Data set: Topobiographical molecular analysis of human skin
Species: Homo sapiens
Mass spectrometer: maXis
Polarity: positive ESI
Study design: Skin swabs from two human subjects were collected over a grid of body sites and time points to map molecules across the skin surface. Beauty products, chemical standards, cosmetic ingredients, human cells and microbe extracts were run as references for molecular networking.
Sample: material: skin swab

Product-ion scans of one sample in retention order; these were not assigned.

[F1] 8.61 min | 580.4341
580.4267	999
577.9485	859
577.4482	831
578.4504	492
569.4330	409
568.9341	384
173.1539	267
571.9107	218
569.9327	206
115.1136	169
243.1758	154
571.4112	152
231.1936	145
175.1341	122
272.1933	105
298.7438	94
347.2842	80
214.1580	73

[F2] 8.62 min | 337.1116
171.1452	999
204.1685	925
212.2206	925
106.0376	777
107.9666	777
149.0513	777
335.1884	777
243.1751	740
291.1804	740

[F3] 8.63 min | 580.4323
580.4271	999
577.9465	751
577.4473	706
568.9316	391
569.4376	387
578.4490	342
173.1530	275
571.4111	203
569.9399	172
571.9103	163
115.1117	151
269.7179	134
117.0902	133
572.4113	112
231.1949	110
233.1753	76
299.2410	68
175.1320	65

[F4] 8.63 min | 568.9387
568.9348	999
173.1538	929
115.1113	468
269.7209	315
231.1956	242
117.0910	220
233.1741	220
281.2475	210
291.2162	207
272.2010	204
327.7572	200
347.2862	175
241.1957	159
270.2197	150
356.7825	146
298.7395	140
118.0962	137
289.2350	121

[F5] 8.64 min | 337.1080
337.1047	999
299.1626	72
152.0983	65
335.2263	48

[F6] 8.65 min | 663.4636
383.1402	999
327.0792	736
607.3845	491
608.3871	421
439.2033	381
251.0436	364
384.1411	350
328.0812	201
495.2681	197
440.2062	158
661.4496	136
296.1816	131
309.2669	131
609.4061	131
251.1481	118
390.2935	118
551.3237	118
199.1334	114

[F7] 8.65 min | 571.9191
173.1540	999
569.4352	738
568.9314	699
569.9401	486
571.9134	443
214.1547	368
231.1965	356
115.1109	305
269.7183	235
117.0900	233
233.1751	219
272.1972	216
347.2797	200
243.1762	180
281.2459	177
175.1346	166
299.2377	163
270.2201	160

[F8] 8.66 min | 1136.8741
175.1338	999
173.1535	814
116.1164	481
175.1608	444
672.3101	444
157.1214	425
535.3892	407
1032.2650	407
231.1924	370
582.4041	370
160.1488	351
291.2140	351
470.3878	351
827.4844	351
871.6261	351
233.1762	314
1120.8066	259
365.2865	240

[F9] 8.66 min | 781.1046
781.0950	999
173.1526	227
117.0897	105
115.1108	90
231.1980	79
772.5681	55
116.0832	53
174.1555	47
175.1340	39
772.0872	39
778.5314	34
116.1134	32
291.2184	31
371.2456	31
554.4447	27
255.1550	26
679.4651	26
773.0806	26

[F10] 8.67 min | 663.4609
663.4518	999
383.1400	619
327.0792	612
607.3896	339
439.2011	290
608.3922	235
251.0417	225
328.0806	225
495.2666	210
384.1432	167
551.3328	126
582.4099	92
147.1205	80
295.6960	77
609.3843	75
317.2085	73
300.1949	63
661.9371	63

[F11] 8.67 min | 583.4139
580.4258	999
579.9250	578
580.9285	571
581.4292	243
572.4130	136
571.9119	129
173.1535	127
571.4088	117
214.1548	85
115.1103	79
243.1756	66
272.1943	66
185.1326	61
231.1963	54
289.2367	48

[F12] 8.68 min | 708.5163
708.5103	999
663.4525	911
664.4567	599
439.2054	527
383.1412	507
495.2661	379
327.0771	201
440.2103	199
496.2724	175
384.1450	158
665.4568	156
607.3911	112
608.3969	84
706.6288	66
101.0589	64
307.1081	59
328.0844	58
563.4694	51

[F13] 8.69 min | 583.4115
580.4274	999
579.9252	810
580.9302	643
583.4077	402
581.4307	232
173.1527	187
571.9132	162
572.4152	103
571.4101	91
117.0906	74
243.1760	74
572.9196	63
214.1541	58
272.7009	55
272.1981	52
231.1923	51
115.1118	50
301.7176	50

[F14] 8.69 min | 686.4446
666.4642	999
665.4662	704
385.1555	606
281.2480	589
441.2070	459
667.4664	459
684.5416	459
145.1258	409
329.0807	409
406.2669	409
683.5360	409
227.1256	377
227.2005	377
269.7222	377
466.3906	377
107.0883	360
383.1506	360
560.8720	360

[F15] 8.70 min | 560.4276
173.1532	999
115.1112	589
175.1321	400
349.2538	396
261.2097	286
291.2160	276
231.1955	265
233.1756	200
203.1640	190
118.0942	183
558.9013	172
234.1807	158
174.1599	155
117.0915	148
407.2985	145
557.8878	141
558.4020	134
176.1393	124

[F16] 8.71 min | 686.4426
686.4409	999
666.4552	209
665.4672	164
403.2632	115
677.4860	111
449.8003	102
682.5356	102
683.3929	102
99.0801	98
231.1615	98
582.9181	98
240.1893	94
274.0891	94
205.1241	90
227.1857	90
308.2680	90
349.2571	90
682.8162	90

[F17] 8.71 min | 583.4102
580.4260	999
579.9259	869
580.9295	614
583.4056	429
581.4306	259
115.1115	202
571.9102	198
571.4135	195
173.1538	169
572.4152	149
243.1765	124
272.1990	118
572.9203	107
214.1568	97
231.1976	84
429.2856	72
330.2342	66
301.2174	57

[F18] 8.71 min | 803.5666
141.1132	999
803.5665	451
227.1994	233
734.5048	174
142.0976	163
797.0023	159
495.2627	148
112.0839	144
113.0872	122
255.2350	115
439.1986	104
800.6039	100
733.5074	92
583.3982	89
103.0756	85
431.8229	85
441.2039	85
796.5216	85

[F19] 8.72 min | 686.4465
686.4376	999
666.4733	177
665.4487	139
617.5160	101
385.1460	82
386.1455	80
684.5748	78
281.2449	75
184.1271	73
374.3024	71
671.4243	64
135.0028	59
163.1189	54
265.1608	54
276.2229	54
283.2702	54
314.2175	54
327.2010	54

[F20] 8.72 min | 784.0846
781.0961	999
780.5936	738
781.5955	665
784.0740	451
782.0998	255
173.1544	197
115.1109	88
117.0911	60
231.1947	52

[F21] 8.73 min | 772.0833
772.0815	999
117.0903	501
173.1518	438
231.1969	365
269.7221	273
327.7580	242
298.7383	214
769.5820	175
347.2739	168
174.1601	165
115.1117	161
769.6423	144
232.1945	140
251.1879	140
763.5585	137
356.7781	126
301.7267	123
175.1322	119

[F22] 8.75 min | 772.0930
173.1528	999
231.1949	493
115.1103	440
116.1136	388
299.2378	388
174.1578	315
269.7223	296
298.7389	296
243.1742	289
289.2311	250
359.2690	250
659.9700	250
175.1302	243
769.0405	230
356.7827	217
291.2167	191
301.7336	191
319.7457	184

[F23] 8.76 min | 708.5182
663.4532	999
383.1413	983
708.5099	923
439.2018	609
664.4593	558
327.0788	371
495.2676	371
384.1459	211
496.2706	179
607.3900	144
440.2082	107
608.3923	90
307.1107	86
365.1299	86
251.0451	77
441.2144	77
328.0805	72
385.1475	69

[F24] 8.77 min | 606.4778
606.4717	999
117.0918	230
597.9556	189
604.4982	181
283.2624	177
589.4937	165
598.9756	165
173.1529	161
598.4568	161
604.4185	145
466.3716	113
446.3369	109
485.3754	109
203.1670	105
130.1613	101
288.2026	101
299.7477	101
600.4282	101

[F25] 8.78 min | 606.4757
606.4668	999
597.9521	341
115.1108	227
598.4556	210
117.0927	133
600.4315	102
231.1987	97
600.9273	94
283.2607	82
599.4531	82
173.1554	80
598.9604	77
599.9483	70
604.3989	70
125.1033	65
604.5523	65
203.1441	63
462.3207	63

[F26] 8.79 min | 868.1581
868.1570	999
173.1535	367
117.0911	180
175.1311	163
231.1963	89
115.1117	79
465.3489	77
487.3308	77
233.1686	75
860.1427	71
388.2775	57
853.5869	57
115.0758	55
234.1826	55
371.2429	55
108.0884	54
185.1373	52
186.1233	52

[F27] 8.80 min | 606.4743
606.4681	999
597.9570	194
598.4545	156
173.1541	117
598.9543	86
600.9346	81
600.4360	81
231.1960	64
115.1107	60
327.7572	59
233.1727	39
604.5430	38
175.1326	37
269.7135	37
157.1190	31
117.0906	27
387.2680	27
274.1944	26

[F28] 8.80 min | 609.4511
609.4484	999
606.9703	988
606.4675	928
607.4694	460
598.4559	444
597.9558	262
173.1527	225
598.9578	177
600.9347	151
600.4304	119
115.1111	117
231.1931	112
117.0900	111
174.1552	111
175.1345	74
283.2633	65
233.1753	61
356.7751	54

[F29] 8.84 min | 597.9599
597.9552	999
173.1545	495
298.7383	337
269.7193	326
231.1937	310
115.1123	296
233.1750	202
243.1770	158
241.1978	131
232.1951	128
117.0906	123
347.2771	120
270.2196	104
272.1974	103
301.7186	103
330.2326	103
174.1574	101
214.1560	95

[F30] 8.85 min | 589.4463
173.1533	999
291.2155	437
175.1321	428
117.0923	399
231.1962	390
115.1115	353
234.1792	281
233.1748	273
586.4533	231
407.3050	218
349.2537	210
586.1014	172
395.3736	151
586.9131	143
523.3855	139
227.2009	126
587.4246	122
587.9342	113

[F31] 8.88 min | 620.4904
620.4858	999
617.9294	307
616.9352	282
618.4359	199
617.4337	147
618.4854	125
117.0926	119
613.9650	105
618.3997	105
618.5378	102
307.0999	100
618.9309	97
608.4153	94
611.9667	94
173.1512	91
617.2889	91
269.2458	86
291.2163	83

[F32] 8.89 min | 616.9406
616.9316	999
611.9694	237
173.1539	215
613.9246	129
608.9109	126
117.0904	101
608.4125	101
612.9247	101
612.4579	98
269.2503	95
613.4416	92
597.9611	89
265.1509	86
283.2661	83
336.2168	80
251.2189	77
256.2305	74
280.1821	74

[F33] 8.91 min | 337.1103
250.1598	999
151.0922	839
178.0964	839
200.8609	799
233.1546	799
319.2763	799
233.0089	759
286.9852	759
335.1802	679

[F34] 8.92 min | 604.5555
597.9546	999
598.4543	634
173.1530	381
117.0903	261
115.1121	238
598.9561	220
269.7192	191
356.7787	138
233.1742	138
231.1939	125
600.4319	108
298.7357	93
599.4562	81
299.2408	80
327.7604	78
174.1571	75
600.9381	75
175.1333	72

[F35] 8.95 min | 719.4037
719.3948	999
599.4522	348
600.4476	127
287.1470	89
705.4913	86
716.5244	81
717.4849	81
216.1573	75
239.0888	75
356.7953	75
387.2128	75
139.0710	72
206.1390	72
465.3413	72
483.8547	69
117.0847	66
129.0929	66
136.0820	66

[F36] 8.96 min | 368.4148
366.1416	999
327.2549	212
366.7327	197
281.2049	189
147.0435	165
200.0448	157
240.9201	157
263.0026	157
366.3725	149

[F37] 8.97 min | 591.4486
591.4450	999
283.2619	221
589.4818	166
255.2360	159
589.4537	155
233.1739	136
117.0901	129
588.0930	111
589.4018	111
407.3017	103
523.8143	103
322.3461	100
587.7233	100
300.7260	96
589.5481	96
333.3069	92
243.2153	88
261.2290	88

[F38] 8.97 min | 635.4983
626.9724	999
627.4742	677
233.1743	666
283.2626	494
123.1166	459
632.5652	425
309.2789	413
633.3327	367
564.4570	344
257.1969	333
291.2210	322
523.3350	322
140.0763	310
330.7312	310
503.3687	310
633.4698	310
157.1203	298
117.0990	287

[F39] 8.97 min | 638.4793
635.9868	999
635.4894	973
638.4703	724
636.4987	336
626.9766	287
627.4720	234
339.2855	226
627.9844	192
269.7174	162
173.1532	121
301.2205	121
628.4766	121
250.2039	117
165.1617	113
636.1026	109
635.8619	106
177.1135	102
310.3730	102

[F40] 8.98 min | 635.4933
635.4891	999
627.4777	241
626.9774	177
173.1521	81
629.9509	61
633.5115	61
627.9807	56
629.4555	52
231.1970	49
633.9158	47
115.1131	45
253.2100	43
175.1341	39
599.4698	39
117.0884	37
627.6121	34
233.1731	33
632.5782	33

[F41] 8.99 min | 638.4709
635.4880	999
635.9911	768
638.4689	542
636.4958	457
626.9766	350
627.4801	174
173.1539	140
115.1105	127
117.0914	99
255.2325	79
627.9833	79
629.4610	77
635.9141	75
298.7389	71
543.3747	69
231.1952	67
628.4968	67
485.3353	63

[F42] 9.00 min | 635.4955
635.4896	999
626.9760	119
173.1513	94
627.4786	93
115.1124	52
629.4507	41
117.0910	36
233.1736	36
627.9770	36
231.1951	34
215.1272	27
629.9504	25
633.5508	22
299.2404	19
632.5776	17
269.7182	17
311.2212	17
175.1351	16

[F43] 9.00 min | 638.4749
635.4888	999
638.4681	793
635.9904	762
636.4913	426
173.1531	290
626.9733	258
627.4778	88
627.9759	71
629.4539	71
289.2357	68
629.9558	66
371.2475	58
115.1125	57
117.0893	55
241.1977	49
231.1949	48
270.2192	45

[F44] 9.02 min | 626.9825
626.9759	999
173.1526	558
269.7196	413
115.1114	337
231.1954	311
233.1721	224
327.7633	217
298.7371	215
270.2224	192
301.2165	179
117.0911	132
174.1564	130
299.2440	130
272.1981	128
625.4552	126
282.2528	124
385.8058	113
624.8020	104

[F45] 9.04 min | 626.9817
626.9763	999
173.1542	659
231.1952	328
115.1118	316
298.7366	268
117.0903	245
233.1744	244
269.7191	232
299.2418	227
270.2201	187
328.2614	176
327.7625	162
243.1770	140
175.1349	134
289.2363	115
272.1979	106
241.2020	91
291.2208	91

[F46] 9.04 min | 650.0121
650.0041	999
647.4628	440
648.4323	285
646.4498	274
563.4533	207
337.1154	186
646.9577	181
173.1517	171
510.9132	160
648.4944	155
328.2594	150
646.5659	145
647.9471	145
622.0115	135
641.6006	129
117.0905	124
627.0097	124
635.1106	124

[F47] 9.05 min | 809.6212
809.6153	999
173.1556	266
807.5238	170
175.1340	166
117.0948	163
115.1107	155
283.2637	123
365.1296	115
805.6227	115
801.5895	111
806.8782	99
99.0763	95
262.7159	95
289.2365	95
327.7661	95
213.1107	91
213.1543	91
260.1987	91

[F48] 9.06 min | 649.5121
649.5064	999
646.4553	298
645.9519	237
646.9512	182
640.9919	108
349.1982	98
173.1538	96
405.3306	86
276.7092	78
267.2349	68
626.9827	68
647.5004	68
363.7392	66
637.4467	66
117.0933	63
337.0948	63
483.2390	63
494.4435	63

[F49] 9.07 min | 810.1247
810.1166	999
173.1531	277
233.1761	136
115.1097	120
640.4357	115
117.0928	109
231.1945	104
283.2645	104
227.1980	101
807.5440	99
801.1035	91
639.4625	80
746.5824	72
145.1243	69
643.5536	69
807.0200	67
126.0973	64
119.0890	61

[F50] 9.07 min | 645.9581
645.9562	999
642.4513	262
643.5184	258
641.9526	250
267.2319	209
638.4409	205
642.9310	197
173.1571	184
283.2629	164
253.2119	152
644.4493	139
637.9448	135
174.1549	123
391.2495	123
640.9785	119
643.4666	119
237.0724	106
381.8061	102

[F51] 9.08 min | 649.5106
649.5039	999
646.4550	328
645.9534	314
646.9564	174
173.1539	151
337.1042	145
347.2823	122
647.5264	111
117.0913	106
638.9361	106
647.4194	90
647.9688	90
283.2627	87
647.4672	85
640.9945	82
563.4395	77
338.1046	74
201.1150	69

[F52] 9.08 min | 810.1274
173.1516	999
407.3102	350
115.1108	344
231.1929	344
233.1758	293
175.1320	255
283.2612	248
117.0910	235
808.3022	223
311.2216	197
807.5964	178
185.1349	172
149.1000	165
801.6048	165
108.0865	159
349.2664	159
676.5193	159
173.1226	153

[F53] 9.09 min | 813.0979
810.1197	999
809.6155	758
810.6177	747
813.0921	455
811.1244	208
117.0934	143
115.1115	123
233.1692	123
231.1972	112
801.0874	112
173.1519	104
175.1320	98
811.4050	84
227.1290	81
568.4082	81
100.0921	73
242.1966	73
804.0685	73

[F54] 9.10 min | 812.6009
810.1143	999
809.6150	833
812.5942	762
810.6192	590
173.1538	228
117.0912	200
231.1928	134
115.1124	117
429.2935	81
640.4528	66
289.2340	63
175.1329	61
801.0927	59
641.4343	56
283.2668	54
174.1626	51
801.6288	51
482.3823	49

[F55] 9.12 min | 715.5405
715.5411	999
713.0111	813
712.0129	585
640.9348	542
713.5179	442
713.9764	442
712.5041	428
350.2982	400
709.8812	400
383.7582	385
187.1039	357
471.3460	357
132.0919	343
640.4734	343
712.5925	343
175.1325	328
509.2739	328
641.4189	328

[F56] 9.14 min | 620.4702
620.4631	999
291.2168	256
173.1531	252
117.0909	210
115.1125	196
175.1315	161
617.3066	144
618.9625	144
115.0760	130
283.2639	126
604.5329	119
299.2452	105
615.3646	105
618.4685	105
149.1329	102
617.8341	95
328.2519	91
329.2612	91

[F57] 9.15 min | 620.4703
620.4626	999
173.1517	416
115.1085	261
175.1317	240
233.1776	193
117.0910	171
617.4578	163
289.2357	133
291.2254	133
617.5225	120
618.4471	116
139.1155	111
299.2487	111
415.2324	111
487.3383	111
618.1365	111
473.3898	107
597.9615	103

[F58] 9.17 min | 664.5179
656.5034	999
662.4514	935
655.9948	677
115.1123	661
231.1940	661
551.3242	596
173.1533	580
255.2359	580
658.8318	467
661.4819	467
233.1858	451
270.2256	435
439.2046	435
302.2140	419
342.2556	419
662.8337	419
350.2650	403
269.2471	387

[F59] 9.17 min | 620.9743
620.9656	999
619.4371	351
308.2237	180
618.5612	176
117.0917	150
617.4695	146
618.4189	146
291.2087	130
243.1721	117
302.9125	117
339.2352	113
618.5049	109
175.1347	105
233.1776	105
242.1006	100
301.7234	100
327.7516	100
337.2826	100

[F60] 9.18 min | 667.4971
664.5070	999
665.0100	957
667.4888	876
665.5163	519
656.4939	318
173.1512	174
663.5293	156
117.0936	144
115.1087	129
655.9935	129
657.0033	105
658.4731	105
649.5769	99
118.0973	93
658.9714	87
665.3442	87
269.7174	84
657.5040	84
